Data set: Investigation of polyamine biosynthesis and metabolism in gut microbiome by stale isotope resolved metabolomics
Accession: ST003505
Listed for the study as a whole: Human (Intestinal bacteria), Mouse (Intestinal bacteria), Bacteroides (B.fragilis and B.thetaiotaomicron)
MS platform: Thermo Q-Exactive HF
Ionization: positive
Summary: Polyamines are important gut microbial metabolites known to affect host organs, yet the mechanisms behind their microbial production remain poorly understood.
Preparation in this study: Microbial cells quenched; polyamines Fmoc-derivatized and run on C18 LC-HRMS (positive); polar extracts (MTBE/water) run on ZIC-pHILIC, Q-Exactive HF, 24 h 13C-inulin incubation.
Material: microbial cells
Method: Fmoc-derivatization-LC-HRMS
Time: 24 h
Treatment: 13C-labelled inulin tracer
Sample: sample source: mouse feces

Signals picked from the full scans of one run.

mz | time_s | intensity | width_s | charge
104.0497 | 502 | 2.6e6 | 4 | -
130.1541 | 502 | 2.3e6 | 10 | -
177.0544 | 502 | 1.6e6 | 8 | -
136.0214 | 503 | 1.8e6 | 3 | -
117.0740 | 503 | 9.9e5 | 3 | -
455.2170 | 503 | 7.3e5 | 8 | -
88.1125 | 503 | 2.1e6 | 17 | -
341.2582 | 503 | 9.7e5 | 6 | 1
150.0265 | 503 | 1.3e6 | 52 | -
339.2425 | 503 | 6.5e5 | 7 | -
121.1012 | 503 | 6.4e5 | 7 | -
114.0915 | 504 | 3.1e6 | 5 | -
136.0214 | 504 | 1.9e6 | 2 | -
161.0636 | 504 | 1.1e6 | 8 | -
340.1446 | 504 | 1.0e6 | 7 | 1
130.1991 | 504 | 7.6e5 | 7 | -
235.1176 | 504 | 5.8e5 | 7 | -
115.1119 | 504 | 1.1e6 | 12 | -
131.1567 | 505 | 1.0e6 | 2 | -
697.2506 | 505 | 7.4e5 | 5 | 1
351.1697 | 505 | 2.3e6 | 6 | 1
294.1484 | 505 | 1.9e6 | 7 | 1
376.0939 | 505 | 1.7e6 | 6 | 1
130.1188 | 505 | 8.8e5 | 3 | 1
373.1515 | 505 | 6.1e5 | 4 | 1
369.1803 | 505 | 5.6e5 | 9 | -
129.1022 | 506 | 6.5e5 | 5 | -
384.1992 | 506 | 9.5e5 | 9 | -
122.0270 | 506 | 5.1e5 | 6 | -
195.0802 | 506 | 9.2e5 | 6 | -
98.5123 | 507 | 5.7e5 | 9 | -
130.1542 | 507 | 2.4e6 | 11 | -
114.0915 | 508 | 2.9e6 | 1 | -
415.2104 | 508 | 1.4e6 | 4 | 1
131.1566 | 508 | 1.1e6 | 2 | -
149.0958 | 508 | 6.1e5 | 6 | -
130.1544 | 508 | 2.3e6 | 9 | -
124.0869 | 509 | 5.3e5 | 8 | -
87.0445 | 509 | 1.5e6 | 2 | -
104.0708 | 509 | 7.8e5 | 5 | -
114.0915 | 510 | 2.9e6 | 4 | -
196.0755 | 510 | 8.1e5 | 5 | -
102.1280 | 511 | 2.4e6 | 24 | -
241.0854 | 511 | 7.5e5 | 5 | 1
115.1118 | 512 | 1.2e6 | 6 | -
100.0841 | 512 | 6.0e5 | 27 | -
105.0337 | 512 | 1.7e6 | 4 | -
761.2303 | 512 | 1.5e6 | 13 | -
118.0652 | 512 | 1.2e6 | 21 | -
83.0860 | 513 | 7.0e5 | 16 | -
179.1490 | 513 | 9.4e5 | 3 | -
192.0400 | 513 | 8.3e5 | 3 | -
370.1729 | 513 | 5.3e5 | 2 | -
91.9870 | 513 | 1.5e6 | 2 | -
102.0916 | 513 | 8.2e5 | 52 | -
176.0615 | 513 | 6.7e5 | 2 | -
111.1170 | 513 | 5.5e5 | 5 | -
115.0345 | 514 | 3.3e6 | 4 | -
115.0335 | 514 | 1.7e6 | 4 | -
297.2840 | 514 | 7.7e5 | 5 | -
565.6729 | 514 | 6.6e5 | 2 | -
117.0455 | 514 | 6.4e5 | 6 | -
295.2872 | 515 | 2.2e6 | 8 | -
417.1918 | 515 | 6.8e5 | 6 | -
338.1018 | 515 | 7.4e5 | 5 | -
401.1701 | 516 | 3.1e6 | 13 | 1
160.0238 | 516 | 3.4e6 | 8 | -
294.1120 | 516 | 3.0e6 | 8 | 1
194.0961 | 516 | 2.7e6 | 7 | -
92.5310 | 516 | 1.8e6 | 8 | -
165.0696 | 516 | 1.7e6 | 8 | -
177.0697 | 516 | 9.7e5 | 6 | -
176.0616 | 516 | 8.2e5 | 3 | -
193.0468 | 516 | 7.9e5 | 7 | -
212.1065 | 517 | 1.6e6 | 8 | -
391.2835 | 517 | 1.3e6 | 57 | -
573.6614 | 517 | 1.3e6 | 4 | -
756.2743 | 517 | 1.4e6 | 4 | -
130.1191 | 517 | 7.4e5 | 4 | -
328.1444 | 518 | 1.2e6 | 7 | -
566.1747 | 518 | 9.9e5 | 2 | -
447.3463 | 518 | 7.3e5 | 5 | -
79.0548 | 518 | 1.8e6 | 4 | -
409.0868 | 518 | 1.2e6 | 14 | -
115.0455 | 518 | 1.1e6 | 3 | -
371.1557 | 518 | 9.2e5 | 4 | -
179.0697 | 518 | 7.1e5 | 6 | -
115.0434 | 518 | 3.1e6 | 4 | -
100.0396 | 518 | 8.6e5 | 4 | -
192.0428 | 518 | 7.9e5 | 3 | -
179.0725 | 519 | 9.2e5 | 9 | -
294.1483 | 519 | 1.0e6 | 3 | -
115.0730 | 519 | 9.1e5 | 5 | -
417.1919 | 519 | 6.0e5 | 2 | -
130.1537 | 520 | 2.1e6 | 4 | -
574.1633 | 520 | 1.2e6 | 9 | -
373.3028 | 520 | 1.1e6 | 7 | -
370.3229 | 520 | 9.0e5 | 4 | -
179.1510 | 520 | 7.8e5 | 5 | -
762.2326 | 520 | 7.9e5 | 6 | -
101.0964 | 520 | 1.6e6 | 19 | -
131.1560 | 521 | 1.3e6 | 22 | -
167.0853 | 521 | 5.6e5 | 4 | -
607.3115 | 521 | 5.5e5 | 4 | -
97.1015 | 521 | 5.2e5 | 2 | -
130.1542 | 521 | 2.0e6 | 7 | -
85.0653 | 522 | 1.1e6 | 35 | -
124.0869 | 523 | 6.0e5 | 32 | -
111.1170 | 523 | 5.1e5 | 20 | -
239.0698 | 523 | 1.6e6 | 5 | 1
130.1204 | 523 | 6.5e5 | 7 | -
87.0809 | 523 | 1.0e6 | 91 | -
425.2063 | 523 | 8.9e5 | 7 | 1
114.0915 | 524 | 2.8e6 | 13 | -
130.1543 | 524 | 2.4e6 | 5 | -
89.0601 | 524 | 3.5e6 | 16 | -
104.0497 | 524 | 2.5e6 | 7 | 1
121.1013 | 524 | 7.2e5 | 73 | -
130.1990 | 524 | 8.4e5 | 8 | -
91.0394 | 526 | 1.8e6 | 25 | -
151.1480 | 526 | 5.4e5 | 7 | -
95.0859 | 526 | 7.0e5 | 15 | -
81.0704 | 527 | 2.3e6 | 19 | 1
195.1378 | 527 | 1.6e6 | 6 | 1
114.0915 | 527 | 2.9e6 | 13 | -
130.1544 | 527 | 2.4e6 | 6 | -
101.0964 | 527 | 1.3e6 | 1 | -
130.1190 | 527 | 8.2e5 | 4 | 1
89.0602 | 528 | 3.2e6 | 2 | -
101.0964 | 528 | 1.3e6 | 3 | -
133.0315 | 529 | 2.0e6 | 5 | 1
130.1209 | 529 | 8.0e5 | 4 | -
194.0480 | 529 | 7.3e5 | 5 | -
130.1541 | 529 | 2.7e6 | 12 | -
394.1075 | 529 | 1.7e6 | 4 | 1
445.2116 | 529 | 1.2e6 | 6 | 1
389.1516 | 529 | 5.2e5 | 5 | -
79.0548 | 530 | 1.7e6 | 7 | -
131.1568 | 530 | 1.0e6 | 1 | -
98.5124 | 530 | 5.2e5 | 10 | -
271.0783 | 531 | 9.6e5 | 6 | -
130.1990 | 531 | 9.0e5 | 6 | -
88.0762 | 531 | 5.3e5 | 16 | -
81.0704 | 531 | 2.2e6 | 4 | -
130.1477 | 532 | 5.4e5 | 4 | -
116.0528 | 533 | 1.7e6 | 18 | -
104.0708 | 533 | 1.3e6 | 1 | -
120.0890 | 534 | 5.7e5 | 5 | -
101.0964 | 534 | 1.5e6 | 4 | -
130.1187 | 534 | 8.3e5 | 3 | -
295.1172 | 534 | 8.1e5 | 6 | -
89.0602 | 534 | 3.4e6 | 3 | -
417.2170 | 535 | 2.4e6 | 6 | 1
136.0214 | 535 | 1.9e6 | 16 | -
135.0804 | 535 | 1.7e6 | 7 | -
292.2267 | 535 | 6.8e5 | 7 | 1
284.3308 | 535 | 3.0e6 | 10 | -
453.1668 | 535 | 2.9e6 | 5 | 1
88.1125 | 535 | 2.7e6 | 17 | -
115.0391 | 535 | 2.5e6 | 16 | -
281.1380 | 535 | 2.3e6 | 7 | 1
461.2722 | 535 | 1.8e6 | 7 | -
451.2221 | 535 | 1.0e6 | 7 | -
446.2531 | 535 | 9.0e5 | 6 | 1
397.2004 | 535 | 7.8e5 | 6 | -
851.3960 | 535 | 5.7e5 | 4 | 1
846.4409 | 535 | 5.1e5 | 5 | -
130.1217 | 535 | 8.1e5 | 5 | -
163.0791 | 536 | 5.0e5 | 7 | -
81.0704 | 536 | 2.1e6 | 3 | -
98.0604 | 536 | 1.1e6 | 6 | -
97.0651 | 536 | 5.3e5 | 112 | -
130.1987 | 536 | 8.8e5 | 10 | -
285.3341 | 536 | 6.3e5 | 8 | -
113.0963 | 536 | 6.1e5 | 23 | -
378.1095 | 537 | 1.0e6 | 8 | -
88.0761 | 537 | 6.6e5 | 148 | -
473.2041 | 537 | 5.4e5 | 5 | 1
89.0602 | 538 | 3.4e6 | 2 | -
130.1541 | 538 | 2.7e6 | 5 | -
81.0704 | 538 | 2.1e6 | 5 | -
130.1183 | 538 | 8.7e5 | 4 | -
357.1803 | 538 | 2.9e6 | 7 | 1
341.1572 | 538 | 2.5e6 | 7 | -
178.0774 | 538 | 1.7e6 | 7 | -
296.1641 | 538 | 1.0e6 | 5 | -
119.0897 | 538 | 9.0e5 | 5 | -
89.0601 | 539 | 3.5e6 | 1 | -
337.2004 | 539 | 6.1e5 | 8 | 1
348.1200 | 539 | 3.0e6 | 7 | 1
102.1280 | 540 | 2.7e6 | 7 | -
371.1959 | 540 | 2.0e6 | 7 | 1
288.2529 | 540 | 7.4e5 | 6 | 1
104.0497 | 540 | 2.0e6 | 2 | -
101.0964 | 540 | 1.7e6 | 8 | -
109.1014 | 540 | 6.7e5 | 100 | -
130.1541 | 541 | 2.8e6 | 10 | -
130.1546 | 541 | 2.5e6 | 5 | -
79.0548 | 541 | 1.7e6 | 17 | -
130.1993 | 541 | 8.2e5 | 2 | -
385.2115 | 541 | 8.1e5 | 8 | -
113.0963 | 541 | 5.4e5 | 5 | -
80.0500 | 541 | 1.6e6 | 31 | -
118.0652 | 542 | 1.3e6 | 36 | -
415.1864 | 542 | 8.4e5 | 8 | 1
130.1631 | 542 | 2.3e6 | 24 | -
131.1564 | 542 | 1.3e6 | 3 | -
139.1116 | 543 | 1.6e6 | 26 | -
183.0803 | 543 | 3.1e6 | 8 | -
129.1275 | 543 | 2.0e6 | 9 | -
130.1549 | 544 | 2.6e6 | 6 | -
111.1170 | 544 | 1.3e6 | 8 | -
130.1200 | 544 | 9.4e5 | 6 | 1
427.1647 | 544 | 1.8e6 | 6 | -
384.1437 | 544 | 6.5e5 | 5 | 1
102.1280 | 544 | 2.3e6 | 2 | -
88.1125 | 545 | 2.5e6 | 5 | -
428.1679 | 545 | 5.2e5 | 5 | -
114.0915 | 545 | 3.0e6 | 12 | -
81.0704 | 545 | 2.1e6 | 4 | -
193.1010 | 545 | 1.4e6 | 7 | 1
406.1255 | 545 | 8.4e5 | 4 | 1
378.0940 | 545 | 7.7e5 | 7 | -
224.1277 | 545 | 5.9e5 | 97 | -
123.1170 | 545 | 5.5e5 | 87 | -
449.1464 | 545 | 5.2e5 | 5 | -
186.1850 | 546 | 6.8e5 | 7 | -
355.1467 | 546 | 6.0e5 | 5 | -
143.1067 | 546 | 5.1e5 | 118 | -
383.1594 | 546 | 1.6e6 | 9 | 1
91.0394 | 546 | 1.6e6 | 7 | -
198.1850 | 546 | 7.2e5 | 7 | -
102.1280 | 547 | 2.3e6 | 2 | -
116.0343 | 547 | 2.1e6 | 7 | -
136.0214 | 547 | 1.8e6 | 6 | -
376.0575 | 548 | 3.3e6 | 8 | 1
369.1439 | 548 | 8.9e5 | 7 | 1
316.0941 | 548 | 8.8e5 | 4 | -
295.2870 | 548 | 8.0e5 | 5 | -
451.2220 | 548 | 5.2e5 | 6 | 1
358.3674 | 548 | 9.5e5 | 7 | 1
130.1983 | 548 | 9.6e5 | 2 | -
83.0860 | 548 | 6.4e5 | 42 | -
104.0497 | 549 | 2.0e6 | 5 | -
116.0528 | 549 | 1.7e6 | 16 | -
89.0602 | 549 | 3.3e6 | 3 | -
91.0394 | 549 | 1.6e6 | 5 | -
131.1561 | 550 | 1.2e6 | 5 | -
130.1186 | 550 | 8.9e5 | 2 | -
130.1541 | 550 | 3.0e6 | 8 | -
80.0500 | 550 | 1.5e6 | 5 | -
131.1650 | 550 | 7.4e5 | 2 | -
113.0963 | 551 | 5.1e5 | 10 | -
102.1280 | 551 | 2.5e6 | 9 | -
241.0854 | 552 | 8.5e5 | 5 | 1
81.0704 | 552 | 2.2e6 | 12 | -
89.0601 | 553 | 3.4e6 | 4 | -
114.0915 | 553 | 3.2e6 | 4 | -
80.0500 | 553 | 1.6e6 | 9 | -
130.1186 | 554 | 9.0e5 | 2 | -
130.1974 | 554 | 5.9e5 | 2 | -
302.2685 | 554 | 1.4e6 | 9 | 1
209.1533 | 554 | 5.2e5 | 12 | -
88.1125 | 555 | 2.4e6 | 7 | -
131.1560 | 555 | 1.3e6 | 4 | -
114.0915 | 556 | 3.1e6 | 2 | -
88.1125 | 556 | 2.4e6 | 2 | -
104.0497 | 556 | 1.8e6 | 3 | -
130.1988 | 557 | 9.2e5 | 5 | -
136.0214 | 557 | 1.8e6 | 4 | -
227.2002 | 557 | 8.1e5 | 8 | -
114.0915 | 557 | 3.0e6 | 2 | -
89.0602 | 558 | 3.5e6 | 3 | -
79.0548 | 558 | 1.6e6 | 4 | -
91.0394 | 558 | 1.5e6 | 4 | -
104.0497 | 558 | 2.5e6 | 4 | -
87.0445 | 558 | 7.0e5 | 73 | -
163.0387 | 558 | 6.4e5 | 9 | -
111.1170 | 559 | 2.3e6 | 2 | 1
279.0988 | 559 | 5.6e5 | 5 | 1
114.0915 | 559 | 2.9e6 | 3 | -
91.0394 | 559 | 1.5e6 | 1 | -
124.0869 | 559 | 5.8e5 | 15 | -
131.1561 | 560 | 1.3e6 | 3 | -
89.0602 | 560 | 3.3e6 | 9 | -
111.1170 | 560 | 2.9e6 | 3 | -
91.0394 | 560 | 1.6e6 | 7 | -
130.1210 | 561 | 6.4e5 | 1 | -
130.1993 | 561 | 1.1e6 | 2 | -
102.1280 | 562 | 2.6e6 | 6 | -
199.1690 | 562 | 2.0e6 | 7 | 1
79.0548 | 562 | 1.4e6 | 4 | -
101.0964 | 562 | 1.3e6 | 3 | -
153.1272 | 562 | 2.6e6 | 8 | 1
130.1976 | 562 | 8.1e5 | 3 | -
388.1536 | 563 | 3.0e6 | 6 | 1
114.0915 | 563 | 3.0e6 | 7 | -
139.1116 | 564 | 1.4e6 | 3 | -
210.0757 | 564 | 1.0e6 | 5 | 1
113.0963 | 564 | 5.2e5 | 28 | -
405.1802 | 564 | 7.4e5 | 6 | 1
86.0969 | 564 | 3.2e6 | 2 | -
410.1356 | 565 | 2.0e6 | 6 | 1
101.0964 | 565 | 1.4e6 | 5 | 1
376.1908 | 565 | 6.1e5 | 5 | -
453.2378 | 565 | 7.9e5 | 5 | 1
303.2720 | 565 | 5.0e5 | 7 | -
102.1280 | 565 | 2.6e6 | 4 | -
80.0500 | 565 | 1.7e6 | 9 | -
359.1645 | 566 | 1.3e6 | 6 | 1
400.2308 | 566 | 6.2e5 | 8 | -
130.1546 | 566 | 3.1e6 | 13 | -
302.2685 | 566 | 2.9e6 | 7 | -
392.1252 | 566 | 2.5e6 | 7 | -
133.1051 | 566 | 2.0e6 | 7 | 1
306.2423 | 566 | 7.3e5 | 7 | -
729.3134 | 567 | 6.9e5 | 6 | 1
81.0704 | 567 | 1.9e6 | 4 | -
310.1797 | 567 | 1.8e6 | 7 | 1
178.0775 | 567 | 1.7e6 | 8 | -
79.0548 | 567 | 1.3e6 | 4 | -
177.0949 | 567 | 7.7e5 | 6 | -
89.0602 | 568 | 3.1e6 | 2 | -
131.1568 | 568 | 1.1e6 | 1 | -
181.0919 | 568 | 8.2e5 | 7 | -
112.0758 | 568 | 5.5e5 | 6 | -
372.1994 | 568 | 1.2e6 | 7 | -
385.2115 | 569 | 7.3e5 | 8 | 1
130.1641 | 569 | 2.6e6 | 95 | -
399.2272 | 569 | 2.0e6 | 11 | -
393.1286 | 569 | 6.6e5 | 7 | -
86.0969 | 570 | 3.5e6 | 1 | -
104.0497 | 570 | 2.0e6 | 5 | 1
79.0548 | 570 | 1.4e6 | 3 | -
188.1068 | 570 | 5.4e5 | 7 | 1
86.0969 | 571 | 2.7e6 | 2 | -
80.0500 | 571 | 1.5e6 | 1 | -
174.1275 | 571 | 5.8e5 | 7 | -
130.1990 | 572 | 9.9e5 | 7 | -
130.1544 | 572 | 3.2e6 | 8 | -
153.1272 | 572 | 2.8e6 | 87 | -
81.0704 | 572 | 1.9e6 | 5 | -
101.0964 | 572 | 1.4e6 | 8 | -
131.1560 | 572 | 1.4e6 | 9 | -
79.0548 | 573 | 1.5e6 | 2 | -
209.1533 | 573 | 1.2e6 | 8 | -
91.0394 | 574 | 1.4e6 | 8 | 1
149.0595 | 574 | 6.0e5 | 8 | -
102.1280 | 574 | 2.7e6 | 7 | -
130.1187 | 574 | 9.6e5 | 5 | -
130.1543 | 575 | 3.4e6 | 8 | -
81.0704 | 575 | 2.0e6 | 5 | 1
116.0528 | 575 | 1.5e6 | 30 | -
85.0653 | 575 | 8.8e5 | 83 | 1
318.0975 | 575 | 7.6e5 | 6 | 1
130.1542 | 576 | 3.0e6 | 6 | -
98.5123 | 576 | 5.4e5 | 4 | -
88.1125 | 576 | 2.5e6 | 20 | -
80.0500 | 576 | 1.6e6 | 9 | -
136.0214 | 576 | 1.8e6 | 9 | -
118.0652 | 576 | 1.2e6 | 11 | -
99.5125 | 576 | 5.8e5 | 10 | -
130.1990 | 577 | 9.5e5 | 6 | -
91.0394 | 578 | 1.4e6 | 5 | -
114.0915 | 578 | 3.0e6 | 7 | 1
100.0841 | 578 | 5.1e5 | 25 | -
131.1560 | 579 | 1.3e6 | 4 | -
136.0213 | 580 | 1.7e6 | 7 | -
130.1186 | 580 | 1.1e6 | 3 | 1
219.1740 | 580 | 5.1e5 | 13 | -
130.1207 | 581 | 8.2e5 | 2 | 1
114.0915 | 581 | 3.1e6 | 3 | -
81.0704 | 581 | 1.9e6 | 4 | -
79.0548 | 581 | 1.6e6 | 3 | -
80.0500 | 581 | 1.5e6 | 2 | -
130.1987 | 582 | 1.0e6 | 3 | -
89.0601 | 582 | 3.2e6 | 12 | -
124.0869 | 583 | 6.3e5 | 17 | -
130.1188 | 583 | 1.0e6 | 3 | -
90.0554 | 583 | 5.8e5 | 7 | -
80.0500 | 583 | 1.6e6 | 7 | 1
131.1560 | 583 | 1.4e6 | 12 | -
79.0548 | 584 | 1.3e6 | 2 | -
114.0915 | 584 | 3.0e6 | 1 | -
81.0704 | 585 | 1.9e6 | 4 | -
253.1792 | 585 | 5.1e5 | 7 | -
101.0964 | 586 | 1.4e6 | 7 | -
113.0962 | 586 | 5.3e5 | 12 | -
114.0915 | 586 | 2.9e6 | 5 | -
88.1125 | 586 | 2.7e6 | 4 | -
136.0213 | 586 | 1.7e6 | 2 | -
81.0704 | 588 | 2.0e6 | 1 | -
136.0213 | 588 | 1.6e6 | 2 | -
130.1199 | 588 | 9.8e5 | 3 | -
83.0860 | 588 | 5.0e5 | 55 | -
79.0548 | 589 | 1.3e6 | 7 | -
130.1542 | 589 | 3.0e6 | 12 | -
81.0704 | 589 | 1.9e6 | 2 | -
131.1565 | 589 | 1.2e6 | 1 | -
171.1377 | 590 | 1.2e6 | 7 | -
